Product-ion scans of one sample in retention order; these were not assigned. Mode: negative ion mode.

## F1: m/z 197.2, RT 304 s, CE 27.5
153.0|2% / 154.0|1% / 165.0|8% / 179.2|23% / 180.1|1% / 180.9|1% / 197.1|100%

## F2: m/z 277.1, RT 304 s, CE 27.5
205.2|60% / 233.2|100%

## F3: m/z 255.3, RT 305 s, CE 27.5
113.0|20% / 141.1|100% / 142.1|6% / 157.1|4% / 211.3|6% / 237.1|31% / 238.0|5%

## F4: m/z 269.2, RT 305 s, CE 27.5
127.0|9% / 139.1|34% / 141.1|18% / 155.0|12% / 157.1|20% / 223.3|5% / 225.1|100% / 226.2|17% / 250.3|6% / 251.2|63% / 252.3|8% / 269.3|7%

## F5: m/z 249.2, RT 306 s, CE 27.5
205.2|100% / 206.2|9%

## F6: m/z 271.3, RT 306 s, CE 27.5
143.1|9% / 144.1|9% / 155.1|5% / 225.1|96% / 226.2|27% / 251.5|5% / 252.4|17% / 253.2|100% / 254.3|20% / 269.2|5%

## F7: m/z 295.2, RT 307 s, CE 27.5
183.2|15% / 185.1|55% / 189.0|6% / 251.2|6% / 277.2|100% / 278.3|13%

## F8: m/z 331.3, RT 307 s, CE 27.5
313.4|100% / 314.3|18%

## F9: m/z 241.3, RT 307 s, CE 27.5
141.0|100%

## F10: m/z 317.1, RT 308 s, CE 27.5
273.1|100%

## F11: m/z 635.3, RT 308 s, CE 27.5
245.0|7% / 307.1|10% / 407.2|100% / 408.3|15% / 463.2|9% / 481.3|25% / 543.2|12%

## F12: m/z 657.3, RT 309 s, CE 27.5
245.1|31% / 253.2|11% / 329.0|43% / 403.1|7% / 481.3|100% / 482.3|23% / 565.2|47% / 566.3|10%

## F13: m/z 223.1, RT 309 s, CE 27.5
179.2|5% / 205.2|100% / 223.3|27%

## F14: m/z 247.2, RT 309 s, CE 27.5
149.0|9% / 203.1|100%

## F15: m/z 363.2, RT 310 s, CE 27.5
231.0|10% / 241.2|22% / 244.2|15% / 247.3|21% / 266.2|18% / 281.2|13% / 288.5|24% / 295.2|33% / 302.3|15% / 319.3|100% / 324.3|10% / 327.5|33% / 344.3|32% / 345.4|62%

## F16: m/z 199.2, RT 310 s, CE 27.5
181.2|1% / 199.1|100%

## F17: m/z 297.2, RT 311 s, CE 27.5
169.1|8% / 185.0|100% / 186.2|5% / 251.2|5% / 279.2|60% / 280.2|9%

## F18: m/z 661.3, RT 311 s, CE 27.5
245.1|6% / 307.0|7% / 433.3|100% / 434.3|22% / 489.3|8% / 507.3|25% / 508.3|4% / 569.3|12%

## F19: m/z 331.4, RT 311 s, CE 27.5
313.3|100% / 314.3|23% / 331.3|5%

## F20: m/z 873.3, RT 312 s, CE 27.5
726.6|100% / 752.7|12% / 811.6|9%

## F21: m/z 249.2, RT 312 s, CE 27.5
151.2|5% / 204.3|5% / 205.1|100% / 231.1|21%

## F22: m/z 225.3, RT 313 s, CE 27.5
83.1|1% / 181.0|1% / 207.2|5% / 225.2|100%

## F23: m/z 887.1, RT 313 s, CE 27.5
281.2|38% / 297.1|26% / 417.2|37% / 579.4|62% / 603.3|20% / 738.6|87% / 739.5|64% / 740.6|48% / 764.3|54% / 765.2|45% / 765.8|60% / 823.6|100% / 824.7|80% / 841.5|23%

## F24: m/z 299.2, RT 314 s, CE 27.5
155.1|5% / 167.2|7% / 169.2|8% / 183.0|29% / 184.0|43% / 185.0|28% / 198.1|5% / 199.0|6% / 253.3|62% / 254.3|41% / 280.5|11% / 281.3|100% / 282.3|19% / 299.1|6%

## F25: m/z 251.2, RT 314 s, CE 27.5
152.1|4% / 205.3|15% / 206.1|100% / 207.2|9% / 232.1|11%

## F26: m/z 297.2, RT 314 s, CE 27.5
139.1|22% / 155.1|22% / 183.0|74% / 184.0|69% / 185.0|5% / 198.0|6% / 225.1|4% / 233.2|9% / 253.2|100% / 254.3|17% / 279.3|5% / 297.2|25%

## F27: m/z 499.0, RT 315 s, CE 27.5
214.2|5% / 249.2|100% / 425.5|18% / 426.4|13% / 441.1|10% / 454.7|10% / 455.4|10% / 462.3|5% / 465.3|6% / 479.6|10% / 481.4|24%

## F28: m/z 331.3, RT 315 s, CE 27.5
313.3|100% / 314.3|24% / 331.3|4%

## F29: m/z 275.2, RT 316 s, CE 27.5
177.2|12% / 231.2|100% / 257.2|5%

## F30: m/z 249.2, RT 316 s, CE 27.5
151.1|6% / 205.1|100% / 231.1|6%

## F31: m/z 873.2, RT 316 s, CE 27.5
710.5|9% / 711.5|4% / 726.6|100% / 741.7|31% / 752.6|10% / 811.7|14%

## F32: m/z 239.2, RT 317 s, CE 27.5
83.0|1% / 96.9|1% / 221.2|22% / 222.1|1% / 239.2|100%

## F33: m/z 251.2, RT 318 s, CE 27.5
215.2|4% / 231.1|6% / 233.1|100% / 234.2|13% / 251.2|11%

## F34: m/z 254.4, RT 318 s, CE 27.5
197.2|2% / 209.1|1% / 211.1|2% / 222.1|3% / 233.2|9% / 234.3|21% / 235.3|7% / 238.1|10% / 239.0|2% / 254.3|100%

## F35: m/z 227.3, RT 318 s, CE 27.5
209.1|3% / 227.1|100%

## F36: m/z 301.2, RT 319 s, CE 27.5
203.2|5% / 257.2|100%

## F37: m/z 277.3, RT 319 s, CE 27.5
179.2|6% / 233.2|100% / 234.2|10% / 259.2|26% / 260.1|6%

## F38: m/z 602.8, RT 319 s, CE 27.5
257.3|37% / 277.2|89% / 278.2|12% / 301.3|100% / 302.3|19% / 544.5|4%

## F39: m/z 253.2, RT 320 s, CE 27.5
97.1|2% / 183.0|1% / 235.2|18% / 236.2|3% / 253.2|100%

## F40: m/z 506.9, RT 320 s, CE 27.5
153.0|8% / 279.3|100% / 351.4|5% / 361.3|11% / 365.3|11% / 389.4|46% / 463.3|10% / 475.3|11% / 476.3|6% / 489.4|4%

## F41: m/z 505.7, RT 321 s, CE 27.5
247.1|10% / 249.1|15% / 251.0|12% / 351.3|55% / 365.2|61% / 421.1|21% / 447.4|10% / 461.3|32% / 475.4|100% / 476.5|37% / 487.4|58% / 488.4|32% / 491.3|11% / 505.5|16%

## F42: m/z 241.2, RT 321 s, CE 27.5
223.2|7% / 224.1|3% / 241.2|100%

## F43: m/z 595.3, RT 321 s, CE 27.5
241.0|38% / 279.2|100% / 280.4|16% / 315.0|49% / 415.3|77% / 416.3|11%

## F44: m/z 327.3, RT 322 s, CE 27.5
191.1|9% / 283.2|100%

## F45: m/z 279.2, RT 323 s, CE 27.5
261.2|100% / 262.2|9%

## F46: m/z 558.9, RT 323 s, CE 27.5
427.4|100% / 428.4|6%

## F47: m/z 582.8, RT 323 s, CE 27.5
279.2|100% / 280.2|14%

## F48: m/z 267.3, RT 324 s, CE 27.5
83.1|3% / 169.2|3% / 197.2|2% / 231.4|4% / 248.6|14% / 249.2|47% / 250.3|12% / 267.3|100%

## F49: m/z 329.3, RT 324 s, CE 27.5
231.2|8% / 285.2|100% / 286.3|9% / 311.3|5%

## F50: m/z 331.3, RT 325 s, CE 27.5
232.2|6% / 285.4|10% / 286.3|100% / 287.4|10% / 313.2|58% / 314.3|15%

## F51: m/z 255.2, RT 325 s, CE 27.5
237.3|19% / 238.2|3% / 255.3|100%

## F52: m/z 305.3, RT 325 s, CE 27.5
207.1|6% / 261.2|100% / 285.2|6% / 287.2|28% / 303.3|6%

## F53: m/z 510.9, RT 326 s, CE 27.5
196.0|25% / 227.2|46% / 240.8|22% / 255.2|34% / 271.1|26% / 282.7|68% / 390.3|100% / 391.2|40% / 453.5|35% / 454.2|28% / 456.4|32% / 491.6|37% / 493.6|23% / 496.9|46%

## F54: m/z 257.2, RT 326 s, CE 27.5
211.4|6% / 238.2|100% / 257.2|91%

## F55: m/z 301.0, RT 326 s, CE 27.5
227.2|13% / 242.1|21% / 253.0|17% / 257.2|100% / 261.8|13% / 267.8|19% / 269.1|27% / 272.9|74% / 282.1|43% / 282.9|74% / 285.1|44% / 286.1|19% / 287.2|35% / 301.1|82%

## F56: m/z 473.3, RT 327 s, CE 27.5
205.1|76% / 206.2|12% / 267.1|20% / 443.3|15% / 444.4|4% / 457.2|91% / 458.3|76% / 459.3|13% / 473.4|100%

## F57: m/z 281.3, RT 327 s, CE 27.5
123.1|5% / 263.3|95% / 264.4|33% / 281.3|100%

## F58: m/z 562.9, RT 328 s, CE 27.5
297.5|99% / 325.4|100% / 364.9|58% / 365.9|84% / 429.3|89% / 430.3|76% / 431.5|77% / 447.2|58% / 449.5|36% / 461.6|58% / 504.3|57% / 520.4|42% / 532.3|48% / 545.8|51%

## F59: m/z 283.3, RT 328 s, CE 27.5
99.3|6% / 126.2|5% / 262.3|6% / 264.2|100% / 265.3|14% / 283.5|7%

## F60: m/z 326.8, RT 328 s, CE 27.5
183.0|31% / 184.1|6% / 281.4|9% / 297.4|7% / 307.2|9% / 309.3|30% / 325.2|100%

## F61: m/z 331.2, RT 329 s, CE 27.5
287.3|22% / 313.2|100% / 314.3|25% / 331.3|4%

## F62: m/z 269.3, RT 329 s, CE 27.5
225.3|4% / 249.5|2% / 251.2|43% / 252.3|10% / 269.3|100%

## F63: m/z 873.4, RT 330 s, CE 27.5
726.6|100% / 741.7|71% / 752.6|13% / 811.7|7%

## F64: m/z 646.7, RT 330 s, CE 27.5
263.2|18% / 364.4|34% / 365.3|60% / 366.4|11% / 390.4|100% / 391.5|21% / 406.5|15% / 598.6|14% / 614.6|28% / 615.9|20% / 616.7|67% / 617.7|31% / 627.6|34% / 628.6|22%

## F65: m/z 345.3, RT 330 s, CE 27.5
313.2|100% / 314.3|20% / 331.3|5%

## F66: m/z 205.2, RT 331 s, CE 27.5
189.0|5% / 190.2|1% / 205.1|100%

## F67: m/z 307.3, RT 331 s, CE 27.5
287.2|4% / 289.2|100% / 290.2|18%

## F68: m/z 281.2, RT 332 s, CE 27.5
167.0|5% / 237.2|4% / 262.6|12% / 263.2|100% / 264.3|29% / 281.2|46%

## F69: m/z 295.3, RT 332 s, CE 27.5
169.0|6% / 183.1|11% / 223.4|6% / 225.1|7% / 237.2|16% / 239.1|11% / 251.4|8% / 253.0|7% / 277.2|100% / 278.2|14% / 279.3|10% / 291.2|9% / 293.3|12% / 295.3|22%

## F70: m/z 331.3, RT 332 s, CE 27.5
313.3|100% / 314.2|15%

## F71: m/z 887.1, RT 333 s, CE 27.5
424.1|13% / 568.3|22% / 627.3|11% / 738.5|35% / 764.6|44% / 765.5|46% / 814.3|49% / 823.5|100% / 824.7|33% / 825.8|10% / 826.6|27% / 827.5|11% / 832.3|69% / 867.1|39%

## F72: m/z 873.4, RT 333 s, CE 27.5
726.6|100% / 741.7|98% / 752.7|14% / 797.6|4% / 811.6|6%

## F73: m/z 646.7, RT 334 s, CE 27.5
263.2|21% / 347.4|11% / 364.4|31% / 365.5|52% / 390.4|100% / 391.5|25% / 406.4|20% / 598.7|15% / 614.5|29% / 615.8|16% / 616.7|70% / 617.6|31% / 627.6|41% / 628.6|19%

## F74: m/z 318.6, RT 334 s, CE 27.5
297.6|33% / 298.5|100% / 299.5|13%

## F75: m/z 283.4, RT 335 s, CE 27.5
211.0|5% / 214.2|6% / 265.2|74% / 266.2|14% / 283.2|100%

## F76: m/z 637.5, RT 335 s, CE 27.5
295.3|14% / 317.7|10% / 354.4|5% / 378.4|9% / 454.4|5% / 505.4|72% / 506.4|100% / 581.9|8% / 588.8|12% / 589.7|9% / 606.8|9% / 620.6|10% / 635.7|9% / 637.6|18%

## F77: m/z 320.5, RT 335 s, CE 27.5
276.1|7% / 295.5|6% / 299.4|100% / 300.5|16%

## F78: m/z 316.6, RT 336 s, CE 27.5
259.3|6% / 285.3|6% / 296.5|17% / 297.6|100% / 298.5|6%

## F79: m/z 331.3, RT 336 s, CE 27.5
313.3|100% / 314.3|19%

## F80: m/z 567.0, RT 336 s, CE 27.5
182.0|12% / 313.3|12% / 331.3|18% / 425.6|15% / 477.5|42% / 510.6|15% / 521.7|45% / 522.6|100% / 523.7|32% / 524.8|24% / 549.5|39% / 550.6|14% / 552.3|16% / 566.7|76%

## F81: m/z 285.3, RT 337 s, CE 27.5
195.9|6% / 227.1|7% / 239.4|5% / 266.2|100% / 267.4|23% / 285.3|7%

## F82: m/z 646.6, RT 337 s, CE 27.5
263.2|27% / 347.3|13% / 364.4|36% / 365.4|57% / 390.4|100% / 391.4|28% / 406.4|20% / 598.6|14% / 614.7|29% / 615.7|16% / 616.6|81% / 617.7|30% / 627.5|44% / 628.6|23%

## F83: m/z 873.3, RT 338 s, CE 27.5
726.7|72% / 741.7|100% / 752.7|9% / 811.7|8%

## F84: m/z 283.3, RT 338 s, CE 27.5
174.1|3% / 265.2|55% / 266.1|12% / 283.3|100%

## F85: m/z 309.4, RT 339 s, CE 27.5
95.0|5% / 209.9|6% / 223.9|5% / 233.3|5% / 236.1|8% / 265.1|14% / 268.4|7% / 281.4|24% / 291.4|100% / 292.3|31% / 307.3|7% / 309.4|65%

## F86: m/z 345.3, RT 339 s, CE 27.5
313.3|100% / 314.3|22% / 331.3|6%

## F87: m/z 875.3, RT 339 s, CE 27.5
726.6|100% / 727.6|39% / 741.6|28% / 742.7|14% / 743.8|6% / 752.6|9% / 753.7|7% / 811.6|4%

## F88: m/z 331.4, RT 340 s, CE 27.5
313.3|100% / 314.3|21% / 331.2|5%

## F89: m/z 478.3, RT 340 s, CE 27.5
281.2|100%

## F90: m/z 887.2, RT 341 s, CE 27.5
391.2|11% / 553.4|30% / 738.6|53% / 739.7|22% / 764.5|43% / 765.6|72% / 766.6|17% / 809.5|11% / 822.7|13% / 823.6|100% / 824.5|67% / 825.7|29% / 826.8|20% / 827.7|27%

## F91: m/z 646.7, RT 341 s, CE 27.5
263.2|21% / 347.3|10% / 364.4|31% / 365.4|61% / 390.4|100% / 391.4|24% / 406.5|15% / 598.7|13% / 614.7|30% / 616.0|19% / 616.7|70% / 617.7|26% / 627.5|44% / 628.6|26%

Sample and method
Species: Rattus norvegicus
MS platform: Thermo Q Exactive Orbitrap
Method: negative mode, reversed phase C18-PFP
Material: brain tissue
This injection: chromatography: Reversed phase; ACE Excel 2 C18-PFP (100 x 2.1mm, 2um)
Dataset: Cocaine administration and withdrawal
